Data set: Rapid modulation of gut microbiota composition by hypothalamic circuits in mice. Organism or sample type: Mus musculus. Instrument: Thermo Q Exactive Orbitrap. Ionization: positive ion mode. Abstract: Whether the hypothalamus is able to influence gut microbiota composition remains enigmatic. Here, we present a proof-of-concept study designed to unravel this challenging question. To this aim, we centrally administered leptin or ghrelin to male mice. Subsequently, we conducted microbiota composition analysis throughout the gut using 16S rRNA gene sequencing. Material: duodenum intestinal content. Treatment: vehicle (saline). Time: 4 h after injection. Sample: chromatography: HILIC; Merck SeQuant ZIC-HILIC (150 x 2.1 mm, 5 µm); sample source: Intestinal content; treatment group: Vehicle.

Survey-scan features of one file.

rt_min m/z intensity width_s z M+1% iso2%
8.33 167.0834 8.1e5 17 - - -
8.33 744.5530 3.1e5 13 - - -
8.33 189.6401 2.8e5 13 - - -
8.33 122.0850 1.2e5 75 - - -
8.38 861.6678 1.5e6 17 1 54 -
8.38 772.5839 9.2e5 20 1 52 24
8.38 84.2831 9.1e5 20 - - -
8.38 800.6153 5.7e5 23 1 52 -
8.38 104.1350 5.2e5 30 - - -
8.38 346.2331 4.5e5 30 - - -
8.38 189.8908 1.2e5 13 - - -
8.38 87.6219 9.4e4 13 - - -
8.38 431.2857 8.8e4 20 - - -
8.44 207.2065 1.4e6 10 - - -
8.44 732.5526 8.1e5 16 - - -
8.44 746.6046 8.0e5 16 1 42 -
8.44 889.6992 7.1e5 13 1 42 -
8.44 215.1388 7.0e5 23 - - -
8.44 744.5890 5.7e5 16 - - -
8.44 336.1912 5.4e5 13 - - -
8.44 706.5376 5.0e5 10 - - -
8.44 814.6282 3.8e5 26 1 44 -
8.44 104.1166 1.7e5 16 - - -
8.49 332.2173 1.9e6 13 1 23 -
8.49 442.2658 6.0e5 10 - - -
8.49 374.2279 1.8e5 23 - - -
8.54 173.1284 1.4e6 10 - - -
8.54 429.2701 1.2e6 13 - - -
8.54 359.2280 1.2e6 10 - - -
8.54 74.0964 1.1e6 13 - - -
8.54 138.1219 9.1e5 10 - - -
8.54 110.0200 8.0e5 32 - - -
8.54 425.2755 6.8e5 13 - - -
8.54 141.1234 5.7e5 23 - - -
8.54 500.3075 5.0e5 10 1 23 -
8.54 60.0446 4.7e5 13 - - -
8.54 673.3910 3.9e5 13 - - -
8.54 85.0280 3.9e5 16 - - -
8.54 463.2543 3.8e5 13 - - -
8.54 414.2343 3.5e5 13 - - -
8.54 75.0311 3.4e5 16 - - -
8.54 290.1595 3.3e5 19 - - -
8.54 477.2345 3.2e5 10 - - -
8.54 174.1124 2.5e5 19 - - -
8.54 205.1204 2.0e5 13 - - -
8.54 488.3073 1.7e5 23 - - -
8.54 806.5658 1.4e5 23 - - -
8.60 134.0811 1.9e6 16 - - -
8.60 84.0807 1.7e6 49 - - -
8.60 782.5686 1.6e6 19 1 40 -
8.60 288.1913 1.5e6 16 - - -
8.60 144.9821 1.3e6 23 - - -
8.60 385.2438 9.9e5 16 - - -
8.60 92.0023 8.7e5 13 - - -
8.60 360.1911 8.4e5 16 - - -
8.60 130.0974 7.6e5 16 - - -
8.60 204.1131 7.5e5 16 - - -
8.60 326.2070 7.3e5 19 - - -
8.60 72.0808 6.8e5 19 - - -
8.60 146.9803 6.5e5 23 - - -
8.60 810.5992 5.2e5 16 - - -
8.60 456.2810 4.3e5 10 - - -
8.60 417.2707 4.0e5 13 - - -
8.60 360.2124 3.1e5 32 - - -
8.60 76.0757 3.0e5 19 - - -
8.60 104.0951 2.3e5 29 - - -
8.60 70.0651 2.3e5 16 - - -
8.60 126.0551 1.8e5 13 - - -
8.60 115.0737 1.8e5 16 - - -
8.60 204.2015 1.6e5 13 - - -
8.65 811.6678 1.3e6 10 - - -
8.65 83.0636 7.0e5 13 - - -
8.65 182.9850 6.3e5 26 - - -
8.65 235.1109 5.5e5 16 - - -
8.65 88.0757 4.9e5 29 - - -
8.65 116.1071 4.7e5 13 - - -
8.65 122.0964 4.5e5 91 - - -
8.65 147.1146 4.1e5 13 - - -
8.65 533.3254 4.1e5 23 - - -
8.65 587.2812 3.1e5 16 - - -
8.65 444.2811 2.5e5 26 - - -
8.65 124.0587 2.5e5 36 - - -
8.65 86.0599 2.4e5 23 - - -
8.65 611.2656 2.1e5 16 - - -
8.65 73.0760 9.7e4 29 - - -
8.70 813.6832 1.9e6 13 1 48 17
8.70 470.2970 1.7e6 16 - - -
8.70 403.2545 1.5e6 16 1 21 -
8.70 231.1701 8.5e5 10 - - -
8.70 82.0481 8.4e5 39 1 8 -
8.70 302.1494 7.3e5 13 - - -
8.70 146.1112 6.6e5 16 - - -
8.70 300.1913 6.3e5 23 - - -
8.70 320.1631 6.2e5 16 - - -
8.70 295.1649 6.0e5 26 - - -
8.70 785.6512 5.3e5 13 - - -
8.70 150.0773 5.2e5 10 - - -
8.70 407.2286 3.8e5 13 - - -
8.70 496.3132 3.6e5 10 - - -
8.70 759.6338 3.6e5 13 - - -
8.70 787.6619 3.2e5 19 - - -
8.70 707.5925 3.2e5 13 - - -
8.70 364.1881 1.2e5 23 - - -
8.70 156.1384 8.7e4 74 - - -
8.76 161.0919 1.8e6 13 - - -
8.76 701.5586 1.6e6 13 - - -
8.76 731.6058 1.2e6 13 1 46 -
8.76 318.2019 1.1e6 13 - - -
8.76 138.1218 7.7e5 13 - - -
8.76 717.5897 7.5e5 10 - - -
8.76 345.2127 7.0e5 10 - - -
8.76 132.1375 4.3e5 19 - - -
8.76 195.0876 8.3e4 71 - - -
8.81 415.2546 6.7e5 16 - - -
8.81 184.0723 5.5e5 20 - - -
8.81 184.0645 2.9e5 13 - - -
8.81 371.2286 2.0e5 16 - - -
8.87 144.0807 1.5e6 16 - - -
8.87 383.2284 1.3e6 26 1 23 -
8.87 118.0650 9.0e5 16 - - -
8.87 72.0808 6.1e5 13 - - -
8.87 560.3076 5.2e5 13 1 30 -
8.87 722.5880 4.2e5 10 - - -
8.87 474.2915 3.9e5 10 - - -
8.87 126.0661 3.7e5 13 - - -
8.87 719.5689 3.5e5 19 - - -
8.87 878.5335 3.4e5 13 - - -
8.87 246.1332 3.1e5 13 - - -
8.87 431.2491 2.5e5 16 - - -
8.87 180.1018 2.0e5 10 - - -
8.87 70.0652 1.7e5 23 - - -
8.87 69.0448 1.5e5 23 - - -
8.87 112.0757 1.3e5 29 - - -
8.87 526.3224 1.3e5 19 - - -
8.87 101.0710 1.1e5 42 - - -
8.87 372.3103 9.8e4 71 - - -
8.87 130.5333 8.7e4 45 - - -
8.87 182.0812 7.9e4 26 - - -
8.87 179.0637 7.6e4 65 - - -
8.87 206.1172 7.1e4 32 - - -
8.92 389.2390 8.9e5 13 - - -
8.92 114.0913 7.5e5 26 - - -
8.92 60.0810 6.5e5 20 - - -
8.92 134.1174 6.0e5 10 - - -
8.92 346.1968 5.9e5 13 - - -
8.92 417.2338 5.7e5 13 - - -
8.92 306.1477 4.8e5 10 - - -
8.92 418.1925 4.0e5 13 - - -
8.92 114.0550 3.3e5 16 - - -
8.92 391.2004 3.1e5 19 - - -
8.92 104.1361 3.0e5 16 - - -
8.92 359.1032 2.7e5 13 - - -
8.92 186.1124 1.5e5 26 - - -
8.92 204.0866 1.4e5 20 - - -
8.92 389.1844 1.3e5 13 - - -
8.92 240.1089 1.1e5 32 - - -
8.92 200.1644 9.6e4 29 - - -
8.97 176.1280 8.5e5 16 - - -
8.97 274.1757 7.6e5 23 - - -
8.97 223.1075 5.2e5 13 - - -
8.97 659.3380 3.0e5 16 1 36 -
8.97 171.1126 2.4e5 13 - - -
8.97 171.1491 2.2e5 81 - - -
8.97 377.1844 1.1e5 26 - - -
8.97 344.2274 9.7e4 62 - - -
8.97 80.0369 6.2e4 74 - - -
9.03 131.0815 3.5e5 13 - - -
9.03 433.2650 3.3e5 16 - - -
9.03 393.2126 1.0e5 26 - - -
9.03 822.4019 8.0e4 16 - - -
9.08 518.3236 1.5e6 13 1 26 -
9.08 630.3075 5.8e5 16 - - -
9.14 482.3239 1.7e6 13 - - -
9.14 158.0678 1.5e6 10 - - -
9.14 172.0966 1.5e6 13 - - -
9.14 155.0686 1.4e6 10 - - -
9.14 104.0528 1.3e6 13 - - -
9.14 151.0579 1.1e6 10 - - -
9.14 102.0549 6.5e5 16 - - -
9.14 267.1336 5.9e5 13 - - -
9.14 147.0764 5.7e5 13 - - -
9.14 486.2914 1.6e5 10 - - -
9.14 647.3347 1.3e5 13 - - -
9.14 489.2715 1.1e5 16 - - -
9.14 498.2867 9.0e4 13 - - -
9.14 131.5335 7.6e4 23 - - -
9.19 145.1335 1.0e6 16 - - -
9.19 86.0963 7.0e5 16 - - -
9.19 120.0964 6.0e5 13 - - -
9.19 297.1441 5.6e5 13 1 14 -
9.19 187.1075 5.2e5 13 - - -
9.19 286.1756 4.8e5 39 1 14 -
9.19 120.1362 3.1e5 13 - - -
9.19 168.0766 1.7e5 78 - - -
9.19 506.3609 1.4e5 16 - - -
9.19 579.3494 1.3e5 16 - - -
9.19 173.0921 1.2e5 74 - - -
9.19 358.1969 9.7e4 13 - - -
9.19 400.3206 7.3e4 26 - - -
9.19 155.0814 7.2e4 55 - - -
9.19 166.0725 6.8e4 39 - - -
9.19 181.0971 5.2e4 26 - - -
9.19 425.3369 4.7e4 36 - - -
9.24 84.0807 1.3e6 13 - - -
9.24 64.0160 9.2e5 26 - - -
9.24 103.0946 5.2e5 13 - - -
9.24 67.0418 5.1e5 55 - - -
9.24 82.0418 1.9e5 52 - - -
9.24 285.0465 1.6e5 13 - - -
9.24 184.9330 1.5e5 26 - - -
9.24 336.0524 1.1e5 16 - - -
9.24 707.0737 1.0e5 13 - - -
9.24 213.9827 9.9e4 58 - - -
9.24 169.0971 9.1e4 48 - - -
9.24 131.1624 8.6e4 71 - - -
9.24 153.1021 8.6e4 36 - - -
9.24 377.3237 8.4e4 74 - - -
9.24 96.0574 7.1e4 32 - - -
9.24 126.0355 5.8e4 16 - - -
9.30 177.0433 1.1e6 16 - - -
9.30 198.0972 1.1e6 13 - - -
9.30 179.0403 1.0e6 16 - - -
9.30 713.0666 1.0e6 13 - - -
9.30 711.0695 8.7e5 13 - - -
9.30 715.0635 6.8e5 13 - - -
9.30 108.0682 6.8e5 291 - - -
9.30 60.0811 6.6e5 48 - - -
9.30 124.0999 5.5e5 16 - - -
9.30 144.0655 4.4e5 13 - - -
9.30 717.0604 4.3e5 13 - - -
9.30 709.0727 4.2e5 13 - - -
9.30 161.0917 4.1e5 13 - - -
9.30 181.0376 3.6e5 16 - - -
9.30 88.0636 3.5e5 13 - - -
9.30 338.0497 3.0e5 16 - - -
9.30 71.0371 3.0e5 13 - - -
9.30 120.0556 2.5e5 91 - - -
9.30 430.2655 2.4e5 26 - - -
9.30 719.0570 1.8e5 13 - - -
9.30 363.1691 1.5e5 26 - - -
9.30 90.0606 1.5e5 13 - - -
9.30 105.0901 1.4e5 13 - - -
9.30 342.0438 1.2e5 13 - - -
9.30 73.0341 1.1e5 13 - - -
9.30 283.0498 1.0e5 13 - - -
9.30 287.0437 9.9e4 13 - - -
9.30 124.0404 7.6e4 13 - - -
9.30 81.0253 7.1e4 49 - - -
9.30 83.0700 6.4e4 23 - - -
9.30 86.0236 6.1e4 13 - - -
9.35 318.2019 7.2e5 19 - - -
9.35 102.0662 2.9e5 55 - - -
9.35 340.0469 2.6e5 13 - - -
9.35 403.1972 1.9e5 13 - - -
9.40 167.0484 1.0e6 10 - - -
9.40 84.0808 9.0e5 42 - - -
9.40 162.0760 1.2e5 36 - - -
9.46 261.1442 1.0e6 23 1 14 -
9.46 147.0764 8.2e5 13 - - -
9.46 477.2815 8.0e5 16 - - -
9.46 217.1546 6.2e5 13 - - -
9.46 202.1185 5.4e5 32 - - -
9.46 88.0393 3.1e5 80 - - -
9.46 128.0817 2.7e5 26 - - -
9.46 442.2654 1.5e5 13 - - -
9.46 414.1802 1.4e5 13 - - -
9.46 171.1127 8.5e4 19 - - -
9.46 172.9563 8.3e4 52 - - -
9.46 152.0818 7.7e4 29 - - -
9.46 124.0757 6.2e4 29 - - -
9.51 72.0806 1.7e6 13 - - -
9.51 204.1230 1.5e6 19 - - -
9.51 146.1175 1.0e6 29 - - -
9.51 86.0963 8.4e5 16 - - -
9.51 614.3506 6.5e5 10 - - -
9.51 397.2441 5.1e5 16 - - -
9.51 383.2285 4.1e5 26 - - -
9.51 417.2339 3.7e5 13 - - -
9.51 111.0554 3.7e5 36 - - -
9.51 446.2604 3.1e5 19 - - -
9.51 129.0658 2.9e5 91 - - -
9.51 190.1073 2.3e5 23 - - -
9.51 461.2601 1.9e5 32 - - -
9.51 132.0964 1.9e5 19 - - -
9.51 186.1125 1.9e5 19 - - -
9.51 81.0472 1.5e5 29 - - -
9.51 160.0968 1.5e5 19 - - -
9.51 391.1984 1.1e5 26 - - -
9.51 167.0815 9.4e4 32 - - -
9.51 174.1124 8.9e4 29 - - -
9.51 213.1232 6.5e4 23 - - -
9.57 758.5691 1.0e6 26 - - -
9.57 215.1388 7.8e5 23 1 11 -
9.57 423.2596 6.3e5 19 - - -
9.57 77.0790 5.7e5 13 - - -
9.57 295.1284 5.7e5 13 - - -
9.57 373.2441 5.4e5 10 - - -
9.57 456.2812 4.8e5 16 - - -
9.57 330.2018 4.6e5 19 - - -
9.57 357.2128 4.6e5 42 1 18 -
9.57 589.3414 3.9e5 10 - - -
9.57 332.1812 3.7e5 32 - - -
9.57 613.3550 3.4e5 19 - - -
9.57 543.3135 2.5e5 13 - - -
9.57 460.2759 2.2e5 23 - - -
9.57 380.2286 2.1e5 13 - - -
9.57 115.0866 2.1e5 91 - - -
9.57 354.3362 1.9e5 52 - - -
9.57 143.0814 1.9e5 32 - - -
9.57 281.1492 1.9e5 36 - - -
9.57 788.6112 1.8e5 23 - - -
9.57 527.3184 1.8e5 19 - - -
9.57 447.2236 1.7e5 19 - - -
9.57 346.1969 1.3e5 13 - - -
9.57 378.1656 1.3e5 16 - - -
9.57 125.0708 1.3e5 78 - - -
9.57 122.0842 1.3e5 29 - - -
9.57 502.4979 1.2e5 29 - - -
9.57 128.0705 1.2e5 68 - - -
9.57 212.0738 1.1e5 16 - - -
9.57 197.0008 9.9e4 32 - - -
9.57 312.1913 9.1e4 16 - - -
9.57 110.0600 9.0e4 39 - - -
9.57 142.0862 8.8e4 26 - - -
9.57 81.0644 7.0e4 68 - - -
9.57 513.3027 7.0e4 36 - - -
9.57 282.2790 6.7e4 74 - - -
9.57 256.1752 6.2e4 23 - - -
9.57 224.0116 5.9e4 32 - - -
9.62 159.1127 9.4e5 13 - - -
9.62 387.2233 7.2e5 19 1 20 -
9.62 123.1025 5.0e5 13 - - -
9.62 136.0427 4.5e5 10 - - -
9.62 416.2500 3.3e5 26 - - -
9.62 396.2237 2.0e5 13 - - -
9.62 125.1065 1.7e5 13 - - -
9.62 382.1966 1.6e5 23 - - -
9.62 605.3289 1.5e5 19 - - -
9.62 68.0496 7.1e4 23 - - -
9.62 169.1334 6.0e4 23 - - -
9.67 61.0399 1.4e6 42 - - -
9.67 233.1494 1.3e6 19 - - -
9.67 118.0802 9.6e5 16 - - -
9.67 118.0512 7.7e5 16 - - -
9.67 434.2062 7.6e5 13 - - -
9.67 644.3608 4.8e5 16 - - -
9.67 247.1286 4.1e5 19 - - -
9.67 118.0943 4.0e5 13 - - -
9.67 405.2339 3.3e5 10 - - -
9.67 318.1656 2.6e5 13 - - -
9.67 292.1322 2.0e5 23 - - -
9.67 431.2492 1.8e5 19 - - -
9.67 430.2656 1.4e5 26 - - -
9.67 132.0769 1.2e5 42 - - -
9.67 155.1179 1.2e5 55 - - -
9.67 89.0709 1.0e5 26 - - -
9.67 306.2788 9.4e4 74 - - -
9.67 324.2893 8.5e4 58 - - -
9.67 69.0449 8.0e4 32 - - -
9.67 123.0855 7.9e4 29 - - -
9.67 380.1811 7.5e4 23 - - -
9.67 110.0545 6.6e4 62 - - -
9.67 117.0739 6.5e4 48 - - -
9.67 212.1492 6.4e4 26 - - -
9.73 272.1602 1.3e6 13 - - -
9.73 336.1583 1.3e6 19 - - -
9.73 74.0965 1.1e6 13 - - -
9.73 376.1862 1.1e6 23 - - -
9.73 144.9822 9.0e5 127 - - -
9.73 472.2761 7.7e5 13 - - -
9.73 182.9851 6.6e5 32 - - -
9.73 359.2283 6.3e5 13 - - -
9.73 67.0418 5.9e5 42 - - -
9.73 331.1971 5.4e5 23 - - -
9.73 399.2711 5.4e5 16 - - -
9.73 304.1864 4.3e5 23 - - -
9.73 361.2076 3.9e5 13 - - -
9.73 146.9803 3.9e5 134 - - -
9.73 488.2502 3.0e5 20 - - -
9.73 458.2607 2.6e5 16 - - -
9.73 83.0400 2.5e5 86 - - -
9.73 242.1498 2.4e5 16 - - -
9.73 415.2661 2.3e5 16 - - -
9.73 490.2869 2.2e5 16 - - -
9.73 243.1337 2.1e5 19 - - -
9.73 486.2911 2.0e5 10 - - -
9.73 492.2452 1.9e5 26 - - -
9.73 401.2390 1.8e5 36 - - -
9.73 201.1232 1.7e5 45 - - -
9.73 520.2769 1.6e5 19 - - -
9.73 141.1023 1.5e5 91 - - -
9.73 127.0865 1.4e5 55 - - -
9.73 703.3177 1.3e5 13 - - -
9.73 440.3366 1.3e5 78 - - -
9.73 448.2226 1.2e5 19 - - -
9.73 409.2439 1.2e5 29 - - -
9.73 101.0790 1.2e5 52 - - -
9.73 142.1105 1.1e5 23 - - -
9.73 180.1018 1.1e5 23 - - -
9.73 488.2702 8.0e4 42 - - -
